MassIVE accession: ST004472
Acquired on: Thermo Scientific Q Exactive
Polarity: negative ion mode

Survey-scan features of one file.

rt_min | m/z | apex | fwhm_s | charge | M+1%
15.00 | 494.994 | 2.0e5 | 5 | - | -
15.00 | 375.178 | 1.7e5 | 10 | - | -
15.00 | 412.991 | 1.5e5 | 8 | - | -
15.00 | 340.989 | 1.3e5 | 5 | - | -
15.00 | 472.003 | 1.2e5 | 5 | - | -
15.00 | 350.044 | 1.2e5 | 10 | - | -
15.00 | 546.473 | 1.0e5 | 9 | - | -
15.00 | 364.060 | 6.2e4 | 8 | - | -
15.02 | 639.955 | 2.3e5 | 6 | - | -
15.02 | 587.475 | 2.0e5 | 7 | - | -
15.02 | 224.999 | 1.6e5 | 15 | - | -
15.02 | 141.038 | 1.6e5 | 6 | - | -
15.02 | 721.958 | 1.5e5 | 10 | - | -
15.02 | 674.979 | 1.4e5 | 3 | - | -
15.02 | 141.123 | 1.4e5 | 9 | - | -
15.02 | 267.090 | 1.4e5 | 10 | - | -
15.02 | 140.978 | 1.4e5 | 35 | - | -
15.02 | 248.997 | 7.0e4 | 14 | - | -
15.02 | 97.027 | 5.5e4 | 12 | - | -
15.03 | 669.477 | 3.0e5 | 9 | - | -
15.03 | 822.981 | 2.9e5 | 14 | - | -
15.03 | 647.971 | 2.7e5 | 8 | - | -
15.03 | 471.008 | 2.3e5 | 9 | - | -
15.03 | 845.464 | 1.5e5 | 10 | - | -
15.03 | 513.487 | 1.5e5 | 4 | - | -
15.03 | 493.492 | 1.2e5 | 8 | - | -
15.03 | 705.985 | 6.8e4 | 9 | - | -
15.03 | 330.989 | 5.6e4 | 8 | - | -
15.04 | 649.009 | 4.0e5 | 21 | 1 | 19
15.04 | 860.994 | 3.9e5 | 21 | - | -
15.04 | 740.978 | 3.0e5 | 11 | - | -
15.04 | 592.028 | 2.8e5 | 36 | - | -
15.04 | 504.970 | 2.6e5 | 9 | - | -
15.04 | 803.961 | 2.4e5 | 10 | - | -
15.04 | 802.952 | 1.9e5 | 8 | - | -
15.04 | 884.955 | 1.7e5 | 8 | - | -
15.04 | 792.984 | 1.7e5 | 5 | - | -
15.04 | 623.981 | 1.7e5 | 3 | - | -
15.04 | 763.964 | 1.4e5 | 5 | - | -
15.04 | 681.961 | 1.4e5 | 6 | - | -
15.04 | 568.009 | 1.3e5 | 6 | - | -
15.04 | 836.976 | 1.3e5 | 10 | - | -
15.04 | 140.009 | 1.3e5 | 9 | - | -
15.04 | 582.980 | 6.4e4 | 7 | - | -
15.04 | 292.003 | 5.8e4 | 9 | - | -
15.04 | 427.300 | 5.2e4 | 8 | - | -
15.05 | 635.991 | 3.9e5 | 9 | 1 | 16
15.05 | 628.477 | 2.7e5 | 11 | 2 | 51
15.05 | 688.973 | 2.2e5 | 5 | - | -
15.05 | 565.968 | 1.9e5 | 7 | - | -
15.05 | 942.996 | 1.6e5 | 6 | - | -
15.05 | 345.220 | 1.6e5 | 12 | - | -
15.05 | 754.973 | 1.6e5 | 5 | - | -
15.05 | 140.838 | 1.4e5 | 10 | - | -
15.05 | 99.038 | 6.8e4 | 24 | - | -
15.05 | 715.980 | 5.0e4 | 5 | - | -
15.06 | 526.986 | 1.5e5 | 2 | - | -
15.07 | 813.014 | 2.0e5 | 8 | - | -
15.07 | 833.984 | 1.6e5 | 5 | - | -
15.07 | 845.967 | 1.6e5 | 4 | - | -
15.07 | 344.811 | 1.5e5 | 11 | - | -
15.07 | 331.000 | 1.5e5 | 4 | - | -
15.07 | 664.982 | 1.3e5 | 5 | - | -
15.07 | 674.537 | 1.3e5 | 4 | - | -
15.07 | 918.978 | 6.8e4 | 9 | - | -
15.07 | 432.047 | 5.7e4 | 11 | - | -
15.07 | 101.010 | 4.9e4 | 12 | - | -
15.08 | 512.986 | 3.7e5 | 9 | - | -
15.08 | 728.020 | 3.2e5 | 3 | - | -
15.08 | 576.997 | 2.9e5 | 16 | - | -
15.08 | 429.023 | 2.8e5 | 12 | - | -
15.08 | 904.983 | 2.1e5 | 11 | - | -
15.08 | 729.974 | 1.8e5 | 6 | - | -
15.08 | 203.032 | 1.7e5 | 4 | - | -
15.08 | 606.969 | 1.7e5 | 4 | - | -
15.08 | 710.981 | 1.5e5 | 3 | - | -
15.08 | 701.023 | 1.4e5 | 3 | - | -
15.08 | 125.993 | 1.3e5 | 3 | - | -
15.08 | 662.999 | 1.3e5 | 5 | - | -
15.08 | 180.932 | 1.2e5 | 7 | - | -
15.08 | 156.998 | 6.0e4 | 7 | - | -
15.08 | 304.967 | 5.4e4 | 5 | - | -
15.09 | 710.480 | 3.7e5 | 7 | - | -
15.09 | 100.010 | 2.6e5 | 4 | - | -
15.09 | 927.968 | 2.0e5 | 6 | - | -
15.09 | 82.003 | 1.8e5 | 2 | - | -
15.09 | 181.087 | 1.4e5 | 14 | - | -
15.09 | 116.934 | 1.4e5 | 5 | - | -
15.09 | 364.979 | 1.3e5 | 7 | - | -
15.09 | 140.009 | 1.2e5 | 6 | - | -
15.09 | 504.995 | 6.9e4 | 12 | - | -
15.09 | 305.079 | 6.7e4 | 6 | - | -
15.10 | 470.024 | 4.0e5 | 4 | - | -
15.10 | 751.481 | 3.0e5 | 6 | - | -
15.10 | 746.986 | 1.8e5 | 3 | - | -
15.10 | 113.993 | 1.7e5 | 7 | - | -
15.10 | 804.464 | 1.3e5 | 4 | - | -
15.10 | 223.058 | 7.4e4 | 9 | - | -
15.10 | 720.950 | 6.9e4 | 13 | - | -
15.11 | 236.065 | 2.2e5 | 2 | - | -
15.11 | 595.491 | 1.6e5 | 11 | - | -
15.11 | 886.465 | 1.2e5 | 5 | - | -
15.13 | 792.482 | 4.0e5 | 9 | - | -
15.13 | 885.964 | 3.8e5 | 7 | - | -
15.13 | 646.019 | 2.6e5 | 11 | - | -
15.13 | 967.966 | 2.2e5 | 2 | - | -
15.13 | 425.004 | 7.7e4 | 3 | - | -
15.13 | 927.465 | 7.2e4 | 10 | - | -
15.13 | 800.049 | 6.7e4 | 6 | - | -
15.13 | 997.488 | 6.7e4 | 7 | - | -
15.14 | 534.493 | 4.0e5 | 5 | - | -
15.15 | 781.003 | 2.4e5 | 3 | - | -
15.15 | 140.798 | 1.9e5 | 9 | - | -
15.15 | 751.982 | 1.5e5 | 8 | - | -
15.15 | 650.012 | 5.5e4 | 5 | - | -
15.15 | 117.075 | 4.4e4 | 5 | - | -
15.16 | 157.011 | 2.3e5 | 11 | - | -
15.16 | 554.489 | 2.1e5 | 4 | - | -
15.16 | 374.005 | 1.3e5 | 3 | - | -
15.17 | 142.073 | 4.4e5 | 10 | - | -
15.17 | 874.986 | 3.1e5 | 2 | - | -
15.17 | 915.486 | 2.3e5 | 4 | - | -
15.17 | 140.910 | 1.6e5 | 4 | - | -
15.17 | 140.989 | 1.4e5 | 6 | - | -
15.17 | 140.970 | 9.5e4 | 10 | - | -
15.17 | 135.045 | 7.6e4 | 4 | - | -
15.18 | 83.025 | 1.8e5 | 6 | - | -
15.18 | 140.009 | 1.6e5 | 3 | - | -
15.19 | 140.996 | 3.7e5 | 4 | - | -
15.19 | 128.004 | 3.2e5 | 25 | - | -
15.19 | 141.048 | 2.7e5 | 11 | - | -
15.19 | 185.076 | 1.7e5 | 3 | - | -
15.19 | 387.788 | 7.4e4 | 5 | - | -
15.19 | 703.512 | 5.8e4 | 3 | - | -
15.19 | 426.737 | 5.6e4 | 19 | - | -
15.20 | 129.056 | 2.1e5 | 4 | - | -
15.20 | 319.038 | 6.9e4 | 4 | - | -
15.20 | 292.003 | 6.5e4 | 9 | - | -
15.20 | 135.045 | 6.5e4 | 4 | - | -
15.20 | 728.521 | 6.1e4 | 5 | - | -
15.21 | 140.985 | 2.8e5 | 10 | - | -
15.21 | 122.033 | 1.1e5 | 7 | - | -
15.21 | 141.236 | 7.9e4 | 4 | - | -
15.22 | 785.012 | 2.4e5 | 5 | - | -
15.22 | 140.981 | 1.6e5 | 20 | - | -
15.23 | 703.010 | 2.7e5 | 3 | - | -
15.23 | 82.003 | 2.0e5 | 3 | - | -
15.23 | 224.999 | 1.4e5 | 4 | - | -
15.23 | 880.546 | 1.4e5 | 3 | - | -
15.23 | 156.001 | 8.0e4 | 6 | - | -
15.23 | 86.025 | 7.5e4 | 4 | - | -
15.24 | 141.041 | 4.4e5 | 6 | - | -
15.24 | 757.041 | 3.7e5 | 3 | - | -
15.24 | 956.486 | 2.8e5 | 6 | - | -
15.24 | 526.987 | 2.2e5 | 3 | - | -
15.24 | 493.491 | 1.5e5 | 5 | - | -
15.24 | 113.993 | 1.5e5 | 4 | - | -
15.24 | 781.504 | 6.7e4 | 6 | - | -
15.25 | 157.011 | 2.3e5 | 5 | - | -
15.25 | 149.055 | 1.7e5 | 5 | - | -
15.25 | 375.179 | 1.6e5 | 5 | - | -
15.25 | 344.812 | 1.4e5 | 13 | - | -
15.25 | 262.877 | 7.8e4 | 9 | - | -
15.26 | 390.033 | 4.3e5 | 21 | - | -
15.26 | 125.993 | 6.1e4 | 8 | - | -
15.27 | 617.499 | 8.4e4 | 4 | - | -
15.27 | 933.526 | 8.4e4 | 5 | - | -
15.27 | 687.523 | 6.0e4 | 5 | - | -
15.28 | 537.016 | 4.2e5 | 20 | - | -
15.28 | 444.984 | 2.4e5 | 2 | - | -
15.28 | 494.995 | 2.0e5 | 9 | - | -
15.28 | 717.018 | 1.7e5 | 5 | - | -
15.28 | 504.995 | 1.3e5 | 11 | - | -
15.28 | 74.024 | 7.2e4 | 6 | - | -
15.29 | 563.012 | 3.9e5 | 4 | - | -
15.29 | 878.998 | 3.1e5 | 3 | - | -
15.29 | 633.546 | 2.5e5 | 22 | - | -
15.29 | 945.008 | 2.3e5 | 11 | - | -
15.29 | 306.198 | 1.8e5 | 29 | - | -
15.30 | 968.467 | 1.4e5 | 3 | - | -
15.30 | 456.017 | 8.4e4 | 8 | - | -
15.30 | 632.523 | 3.0e5 | 23 | - | -
15.30 | 209.999 | 2.5e5 | 3 | - | -
15.30 | 616.997 | 2.4e5 | 7 | - | -
15.30 | 921.549 | 1.7e5 | 6 | - | -
15.30 | 304.962 | 1.6e5 | 12 | - | -
15.30 | 675.039 | 1.6e5 | 3 | - | -
15.31 | 741.004 | 4.1e5 | 17 | - | -
15.31 | 619.019 | 3.4e5 | 10 | - | -
15.31 | 669.478 | 3.2e5 | 10 | - | -
15.31 | 785.516 | 2.4e5 | 4 | - | -
15.31 | 554.014 | 2.1e5 | 7 | - | -
15.31 | 115.076 | 1.8e5 | 4 | - | -
15.31 | 388.275 | 1.6e5 | 4 | - | -
15.31 | 744.514 | 1.6e5 | 6 | - | -
15.31 | 783.025 | 7.4e4 | 16 | - | -
15.32 | 144.024 | 4.4e5 | 40 | - | -
15.32 | 867.016 | 2.3e5 | 7 | - | -
15.32 | 305.855 | 2.1e5 | 19 | - | -
15.32 | 306.196 | 1.9e5 | 30 | - | -
15.32 | 715.647 | 1.8e5 | 4 | - | -
15.32 | 769.524 | 1.7e5 | 3 | - | -
15.32 | 224.999 | 1.7e5 | 6 | - | -
15.32 | 83.025 | 1.7e5 | 3 | - | -
15.32 | 72.072 | 6.0e4 | 17 | - | -
15.33 | 226.027 | 2.3e5 | 9 | - | -
15.33 | 714.432 | 2.0e5 | 13 | - | -
15.33 | 892.527 | 1.7e5 | 6 | - | -
15.33 | 134.047 | 1.5e5 | 4 | - | -
15.33 | 86.025 | 8.8e4 | 10 | - | -
15.33 | 833.984 | 8.3e4 | 7 | - | -
15.33 | 674.979 | 6.3e4 | 4 | - | -
15.34 | 703.011 | 3.8e5 | 2 | - | -
15.34 | 155.032 | 2.5e5 | 19 | - | -
15.34 | 140.008 | 2.1e5 | 6 | - | -
15.34 | 810.525 | 2.0e5 | 4 | - | -
15.34 | 113.993 | 8.6e4 | 11 | - | -
15.34 | 222.971 | 6.7e4 | 4 | - | -
15.35 | 919.998 | 2.5e5 | 5 | - | -
15.35 | 105.038 | 2.2e5 | 5 | - | -
15.36 | 662.009 | 2.5e5 | 6 | - | -
15.36 | 837.996 | 2.3e5 | 6 | - | -
15.36 | 374.013 | 2.2e5 | 8 | - | -
15.36 | 185.076 | 1.5e5 | 7 | - | -
15.37 | 921.047 | 4.2e5 | 3 | - | -
15.37 | 757.042 | 3.9e5 | 3 | - | -
15.37 | 867.015 | 2.9e5 | 3 | 2 | 61
15.37 | 826.015 | 2.7e5 | 7 | - | -
15.37 | 595.491 | 7.6e4 | 5 | - | -
15.38 | 944.507 | 4.3e5 | 21 | - | -
15.38 | 715.540 | 4.1e5 | 13 | - | -
15.38 | 362.981 | 4.0e5 | 12 | - | -
15.38 | 955.986 | 3.5e5 | 8 | - | -
15.38 | 632.530 | 2.9e5 | 19 | - | -
15.38 | 874.486 | 2.9e5 | 3 | - | -
15.38 | 82.003 | 2.7e5 | 4 | - | -
15.38 | 280.978 | 2.7e5 | 28 | - | -
15.38 | 292.011 | 2.1e5 | 4 | - | -
15.38 | 879.498 | 2.1e5 | 5 | - | -
15.38 | 198.975 | 1.7e5 | 9 | - | -
15.38 | 933.527 | 1.6e5 | 4 | - | -
15.38 | 456.017 | 1.6e5 | 2 | - | -
15.38 | 80.925 | 4.7e4 | 10 | - | -
15.39 | 798.543 | 2.0e5 | 3 | - | -
15.39 | 260.998 | 1.7e5 | 4 | - | -
15.39 | 676.992 | 8.7e4 | 5 | - | -
15.40 | 604.515 | 3.7e5 | 21 | 2 | 53
15.40 | 863.005 | 2.8e5 | 4 | - | -
15.40 | 996.986 | 1.9e5 | 7 | - | -
15.40 | 728.523 | 1.8e5 | 7 | - | -
15.40 | 470.357 | 9.0e4 | 17 | - | -
15.41 | 551.440 | 4.5e5 | 13 | - | -
15.41 | 225.026 | 2.8e5 | 21 | - | -
15.41 | 987.012 | 2.3e5 | 17 | - | -
15.41 | 374.005 | 2.1e5 | 4 | - | -
15.41 | 511.026 | 1.8e5 | 6 | - | -
15.41 | 577.548 | 1.7e5 | 10 | - | -
15.41 | 389.005 | 1.6e5 | 7 | - | -
15.41 | 85.595 | 9.1e4 | 20 | - | -
15.42 | 701.022 | 2.8e5 | 9 | - | -
15.42 | 851.526 | 1.9e5 | 3 | - | -
15.42 | 949.018 | 1.9e5 | 3 | - | -
15.42 | 387.785 | 1.8e5 | 16 | - | -
15.42 | 140.008 | 1.7e5 | 4 | - | -
15.42 | 505.767 | 7.2e4 | 17 | - | -
15.43 | 635.990 | 2.7e5 | 3 | - | -
15.43 | 673.027 | 2.7e5 | 4 | - | -
15.43 | 388.272 | 1.7e5 | 21 | - | -
15.43 | 744.513 | 1.6e5 | 8 | - | -
15.43 | 292.003 | 1.6e5 | 4 | - | -
15.43 | 892.528 | 1.4e5 | 3 | - | -
15.43 | 646.519 | 7.2e4 | 4 | - | -
15.44 | 699.000 | 3.9e5 | 8 | - | -
15.44 | 985.508 | 3.3e5 | 3 | - | -
15.44 | 140.798 | 1.9e5 | 6 | - | -
15.44 | 740.503 | 7.8e4 | 7 | - | -
15.44 | 897.496 | 3.6e5 | 32 | - | -
15.44 | 674.538 | 3.2e5 | 7 | - | -
15.44 | 691.185 | 2.3e5 | 21 | - | -
15.44 | 227.086 | 8.8e4 | 6 | - | -
15.45 | 744.012 | 4.1e5 | 4 | - | -
15.45 | 124.001 | 4.0e5 | 17 | - | -
15.45 | 785.013 | 3.0e5 | 13 | - | -
15.45 | 826.515 | 2.4e5 | 8 | - | -
15.45 | 715.651 | 1.6e5 | 5 | - | -
15.46 | 714.425 | 1.9e5 | 12 | - | -
15.47 | 718.046 | 2.8e5 | 7 | - | -
15.47 | 621.008 | 2.3e5 | 4 | - | -
15.47 | 616.997 | 2.3e5 | 6 | - | -
15.48 | 141.040 | 3.7e5 | 6 | - | -
15.48 | 158.939 | 3.1e5 | 5 | - | -
15.48 | 633.538 | 3.0e5 | 12 | - | -
15.48 | 223.916 | 1.2e5 | 26 | - | -
15.48 | 810.526 | 8.0e4 | 3 | - | -
15.49 | 823.006 | 3.2e5 | 6 | - | -
15.49 | 908.017 | 2.7e5 | 5 | - | -
15.49 | 662.008 | 2.7e5 | 4 | - | -
15.49 | 956.487 | 2.6e5 | 4 | - | -
15.49 | 915.487 | 2.2e5 | 4 | - | -
15.49 | 456.009 | 1.0e5 | 6 | - | -
15.49 | 595.491 | 9.3e4 | 8 | - | -
15.49 | 304.945 | 8.6e4 | 4 | - | -
15.49 | 305.085 | 8.5e4 | 16 | - | -
15.49 | 141.424 | 5.6e4 | 3 | - | -
15.49 | 97.026 | 4.8e4 | 7 | - | -
15.50 | 472.003 | 2.4e5 | 8 | - | -
15.50 | 386.939 | 7.7e4 | 4 | - | -
15.51 | 649.009 | 4.0e5 | 5 | - | -
15.51 | 863.005 | 1.8e5 | 5 | - | -
15.51 | 885.964 | 1.5e5 | 11 | - | -
15.51 | 804.464 | 5.8e4 | 5 | - | -
15.52 | 594.989 | 4.2e5 | 8 | - | -
15.52 | 955.987 | 3.2e5 | 3 | - | -
15.52 | 731.012 | 3.2e5 | 6 | - | -
15.52 | 927.967 | 1.5e5 | 6 | - | -
15.52 | 961.002 | 1.4e5 | 6 | - | -
15.52 | 404.003 | 1.3e5 | 6 | - | -
15.52 | 140.009 | 1.2e5 | 6 | - | -
15.52 | 554.005 | 9.2e4 | 4 | - | -
15.52 | 942.996 | 8.4e4 | 12 | - | -
15.52 | 131.090 | 7.9e4 | 7 | - | -
15.52 | 504.995 | 7.9e4 | 4 | - | -
15.52 | 426.736 | 4.9e4 | 5 | - | -
15.53 | 792.482 | 2.7e5 | 7 | - | -
15.53 | 833.484 | 2.3e5 | 3 | - | -
15.53 | 904.984 | 2.1e5 | 6 | - | -
15.53 | 676.992 | 2.0e5 | 5 | - | -
15.53 | 813.014 | 1.9e5 | 6 | - | -
15.53 | 82.003 | 1.7e5 | 2 | - | -
15.53 | 344.811 | 1.3e5 | 7 | - | -
15.53 | 524.995 | 6.2e4 | 6 | - | -
15.54 | 967.965 | 2.8e5 | 2 | - | -
15.54 | 688.973 | 1.9e5 | 6 | - | -
15.54 | 628.477 | 1.9e5 | 5 | 2 | 77
15.54 | 884.955 | 1.5e5 | 6 | - | -
15.54 | 568.010 | 1.3e5 | 4 | - | -
15.54 | 442.992 | 1.2e5 | 10 | - | -
15.55 | 553.988 | 3.9e5 | 7 | - | -
15.55 | 635.991 | 2.9e5 | 3 | - | -
15.55 | 238.994 | 2.8e5 | 9 | - | -
15.55 | 822.981 | 2.7e5 | 5 | - | -
15.55 | 803.960 | 2.4e5 | 5 | - | -
15.55 | 140.798 | 2.1e5 | 2 | - | -
15.55 | 587.475 | 1.7e5 | 6 | - | -
15.55 | 546.473 | 1.4e5 | 7 | - | -
15.55 | 754.973 | 1.0e5 | 5 | - | -
15.55 | 282.975 | 5.4e4 | 5 | - | -
15.56 | 101.061 | 2.7e5 | 14 | - | -
15.56 | 639.955 | 1.2e5 | 6 | - | -
15.56 | 263.148 | 1.2e5 | 27 | - | -
15.56 | 121.014 | 1.0e5 | 4 | - | -
15.57 | 512.986 | 2.6e5 | 6 | - | -
15.57 | 740.978 | 2.0e5 | 7 | - | -
15.57 | 504.970 | 1.8e5 | 6 | - | -
15.57 | 576.972 | 1.6e5 | 8 | - | -
15.57 | 590.967 | 1.6e5 | 2 | - | -
15.57 | 802.953 | 1.5e5 | 4 | - | -
15.57 | 375.178 | 1.3e5 | 10 | - | -
15.57 | 565.968 | 1.3e5 | 5 | - | -
15.57 | 210.008 | 9.4e4 | 10 | - | -
15.58 | 225.994 | 4.2e5 | 11 | - | -
15.58 | 545.972 | 3.5e5 | 7 | - | -
15.58 | 658.975 | 3.2e5 | 7 | - | -
15.58 | 82.003 | 1.8e5 | 3 | - | -
15.58 | 647.971 | 1.7e5 | 3 | - | -
15.58 | 360.989 | 1.7e5 | 11 | - | -
15.58 | 606.969 | 1.4e5 | 6 | - | -
15.58 | 149.055 | 1.3e5 | 24 | - | -
15.58 | 215.015 | 1.1e5 | 5 | - | -
15.58 | 721.959 | 1.1e5 | 6 | - | -
15.58 | 180.931 | 1.1e5 | 8 | - | -
15.58 | 381.009 | 9.5e4 | 5 | - | -
15.58 | 425.004 | 4.5e4 | 5 | - | -
15.59 | 307.997 | 4.3e5 | 11 | - | -
15.59 | 598.954 | 3.5e5 | 6 | 1 | 10
15.59 | 167.065 | 2.7e5 | 25 | - | -
15.59 | 201.020 | 2.7e5 | 5 | - | -
15.59 | 100.010 | 1.6e5 | 22 | - | -
15.59 | 227.087 | 1.2e5 | 51 | - | -
15.59 | 262.875 | 1.2e5 | 3 | - | -
15.59 | 183.013 | 1.1e5 | 10 | - | -
15.59 | 125.993 | 7.4e4 | 3 | - | -
15.59 | 868.924 | 7.3e4 | 4 | - | -
15.59 | 516.951 | 2.6e5 | 6 | - | -
15.59 | 197.048 | 2.0e5 | 8 | - | -
15.59 | 352.213 | 1.6e5 | 5 | - | -
15.59 | 186.038 | 1.3e5 | 5 | - | -
15.59 | 638.947 | 1.2e5 | 5 | - | -
15.59 | 343.001 | 1.1e5 | 7 | - | -
15.59 | 99.037 | 1.1e5 | 9 | - | -
15.59 | 720.949 | 1.0e5 | 5 | - | -
15.59 | 123.048 | 9.7e4 | 5 | - | -
15.59 | 101.006 | 9.5e4 | 5 | - | -
15.59 | 283.028 | 8.4e4 | 28 | - | -
15.59 | 483.965 | 8.4e4 | 3 | - | -
15.59 | 141.196 | 8.4e4 | 7 | - | -
15.59 | 117.001 | 8.1e4 | 5 | - | -
15.59 | 340.050 | 6.7e4 | 4 | - | -
15.59 | 692.939 | 6.4e4 | 3 | - | -
15.59 | 318.068 | 5.4e4 | 2 | - | -
